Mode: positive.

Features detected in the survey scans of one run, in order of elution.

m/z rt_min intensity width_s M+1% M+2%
266.000 16.14 1.6e1 5 - -
656.616 16.15 7.9e1 7 - -
716.728 16.15 6.3e1 4 - -
472.480 16.15 2.9e1 5 - -
129.992 16.15 2.3e1 6 - -
638.654 16.16 1.1e2 6 - -
661.641 16.16 7.8e1 7 - -
651.658 16.16 7.7e1 6 - -
430.920 16.16 4.8e1 4 - -
313.235 16.16 2.2e1 4 - -
510.508 16.17 1.0e2 11 - -
614.570 16.17 8.9e1 5 - -
589.543 16.17 6.1e1 4 - -
506.480 16.17 5.4e1 4 - -
544.499 16.17 4.6e1 4 - -
720.714 16.17 4.2e1 6 - -
726.687 16.17 3.9e1 4 - -
498.513 16.18 6.3e1 4 - -
658.624 16.18 1.1e2 6 - -
644.607 16.18 9.5e1 4 - -
609.627 16.18 8.9e1 5 - -
520.485 16.18 7.2e1 9 - -
768.726 16.18 2.1e1 5 - -
113.021 16.18 1.9e1 4 - -
625.615 16.19 6.1e1 3 - -
752.727 16.19 2.9e1 3 - -
226.961 16.20 1.1e2 9 - -
522.510 16.20 1.1e2 11 - -
510.501 16.20 9.5e1 3 - -
406.329 16.20 8.9e1 4 - -
591.575 16.20 8.6e1 10 - -
542.563 16.20 7.9e1 3 - -
677.700 16.20 5.9e1 4 - -
718.720 16.20 4.7e1 5 - -
619.601 16.21 8.7e1 8 - -
611.627 16.21 6.4e1 4 - -
549.525 16.21 6.3e1 11 - -
699.651 16.21 3.9e1 5 - -
492.460 16.21 3.5e1 9 - -
494.471 16.22 5.2e1 3 - -
541.545 16.22 5.1e1 5 - -
601.559 16.22 4.9e1 6 - -
655.574 16.22 3.5e1 5 - -
674.663 16.23 9.4e1 10 - -
624.635 16.24 1.2e2 5 - -
700.668 16.24 6.0e1 8 - -
687.660 16.24 4.3e1 4 - -
695.719 16.24 3.9e1 4 - -
100.509 16.24 3.7e1 12 - -
115.087 16.24 1.7e1 3 - -
607.597 16.24 9.5e1 4 - -
704.709 16.24 8.2e1 5 - -
643.605 16.24 6.5e1 7 - -
586.541 16.24 6.3e1 4 - -
535.507 16.24 5.4e1 8 - -
482.475 16.24 5.0e1 7 - -
407.342 16.24 3.0e1 7 - -
644.619 16.25 1.1e2 3 - -
560.523 16.25 9.0e1 19 - -
631.597 16.25 8.5e1 4 - -
496.486 16.25 7.7e1 10 - -
682.670 16.25 6.3e1 2 - -
613.552 16.25 3.8e1 5 - -
599.527 16.25 3.6e1 3 - -
129.988 16.25 2.6e1 6 - -
652.660 16.26 9.8e1 4 - -
526.544 16.26 9.6e1 5 - -
668.635 16.26 6.9e1 5 - -
718.707 16.26 5.4e1 6 - -
499.496 16.26 3.8e1 4 - -
645.611 16.27 8.7e1 7 - -
555.564 16.27 7.0e1 12 - -
701.671 16.27 4.6e1 7 - -
628.194 16.27 4.4e1 2 - -
638.653 16.28 1.1e2 10 - -
595.592 16.28 9.4e1 4 - -
663.670 16.28 8.5e1 6 - -
623.620 16.28 8.2e1 12 - -
633.616 16.28 7.8e1 5 - -
542.562 16.28 5.7e1 4 - -
558.508 16.28 5.1e1 8 - -
745.744 16.28 2.6e1 6 - -
664.672 16.29 1.1e2 5 - -
628.587 16.29 8.1e1 6 - -
491.452 16.29 1.7e1 4 - -
406.339 16.30 1.0e2 19 - -
532.488 16.30 5.2e1 6 - -
573.495 16.30 3.9e1 5 - -
504.457 16.30 3.2e1 9 - -
607.602 16.30 1.0e2 7 - -
692.701 16.30 7.4e1 6 - -
661.651 16.30 7.2e1 5 - -
184.990 16.30 4.4e1 7 - -
709.692 16.30 4.2e1 4 - -
621.622 16.31 1.1e2 8 - -
518.476 16.31 4.6e1 13 - -
100.512 16.31 3.6e1 4 - -
103.958 16.31 2.9e1 6 - -
634.870 16.31 2.2e1 5 - -
488.420 16.31 2.2e1 4 - -
688.670 16.32 8.2e1 8 - -
577.542 16.32 7.7e1 8 - -
642.592 16.32 7.7e1 10 - -
656.622 16.32 7.5e1 2 - -
498.506 16.32 7.5e1 8 - -
687.652 16.32 5.2e1 5 - -
714.686 16.32 4.9e1 6 - -
519.441 16.32 2.3e1 5 - -
147.938 16.32 2.2e1 4 - -
103.952 16.32 2.2e1 5 - -
674.674 16.33 1.0e2 6 - -
535.497 16.33 5.2e1 4 - -
567.564 16.34 9.7e1 7 - -
693.723 16.34 3.5e1 5 - -
588.558 16.35 1.0e2 7 - -
144.989 16.35 9.9e1 19 - -
652.680 16.35 9.8e1 4 - -
643.608 16.35 6.3e1 8 - -
265.971 16.35 5.0e1 7 - -
514.527 16.35 3.6e1 7 - -
543.489 16.35 2.2e1 5 - -
579.577 16.35 8.7e1 6 - -
651.648 16.35 7.6e1 3 - -
774.735 16.35 3.1e1 5 - -
457.322 16.35 1.8e1 2 - -
574.542 16.36 9.7e1 17 - -
690.691 16.36 8.3e1 7 - -
679.678 16.36 5.9e1 3 - -
141.001 16.36 3.4e1 5 - -
752.645 16.36 1.7e1 4 - -
676.682 16.37 1.1e2 5 - -
704.706 16.37 8.7e1 5 - -
603.573 16.37 7.5e1 6 - -
645.622 16.37 7.0e1 7 - -
702.692 16.37 6.7e1 5 - -
722.755 16.37 3.7e1 4 - -
631.604 16.38 7.6e1 8 - -
659.615 16.39 6.6e1 4 - -
713.676 16.39 3.6e1 3 - -
730.710 16.40 4.8e1 6 - -
714.686 16.40 4.1e1 4 - -
470.474 16.40 3.4e1 9 - -
140.996 16.40 2.6e1 4 - -
565.558 16.40 8.9e1 11 - -
508.492 16.40 7.6e1 4 - -
520.486 16.40 7.0e1 4 - -
704.721 16.40 6.1e1 4 - -
527.522 16.40 3.7e1 4 - -
689.675 16.41 5.8e1 4 - -
579.570 16.42 9.2e1 10 - -
647.627 16.42 9.2e1 4 - -
338.349 16.42 5.3e1 8 - -
540.551 16.43 1.0e2 2 - -
674.656 16.43 9.5e1 5 - -
526.534 16.43 9.4e1 12 - -
649.645 16.43 8.2e1 4 - -
706.709 16.43 6.7e1 6 - -
508.502 16.43 6.6e1 3 - -
597.594 16.43 6.5e1 9 - -
524.525 16.44 1.2e2 5 - -
496.491 16.44 5.6e1 7 - -
688.679 16.45 7.7e1 9 - -
716.709 16.45 6.3e1 23 - -
701.680 16.45 5.5e1 4 - -
657.615 16.45 5.2e1 3 - -
703.695 16.45 4.6e1 10 - -
624.199 16.45 2.9e1 4 - -
469.927 16.45 2.5e1 2 - -
609.616 16.46 1.1e2 7 - -
660.648 16.46 1.1e2 11 - -
621.614 16.46 1.1e2 6 - -
146.987 16.46 5.2e1 13 - -
587.530 16.46 5.1e1 5 - -
103.958 16.46 3.7e1 9 - -
102.084 16.46 2.0e1 5 - -
633.614 16.46 9.5e1 10 - -
668.661 16.46 7.7e1 3 - -
726.666 16.46 4.4e1 7 - -
736.670 16.46 2.4e1 5 - -
671.628 16.47 7.1e1 8 - -
681.685 16.47 3.9e1 3 - -
676.676 16.48 9.6e1 5 - -
589.554 16.48 7.7e1 18 - -
549.514 16.48 6.7e1 8 - -
537.531 16.48 5.2e1 4 - -
743.719 16.48 2.7e1 5 - -
184.985 16.48 2.4e1 6 - -
494.471 16.49 4.9e1 2 - -
535.489 16.49 4.7e1 5 - -
595.585 16.50 8.8e1 5 - -
774.762 16.50 2.7e1 3 - -
616.590 16.51 1.0e2 5 - -
560.528 16.51 8.8e1 4 - -
534.507 16.51 8.1e1 8 - -
129.993 16.51 3.6e1 10 - -
158.972 16.51 7.7e1 18 - -
730.711 16.51 5.4e1 4 - -
674.662 16.52 9.1e1 8 - -
567.567 16.52 9.0e1 5 - -
551.539 16.52 8.6e1 6 - -
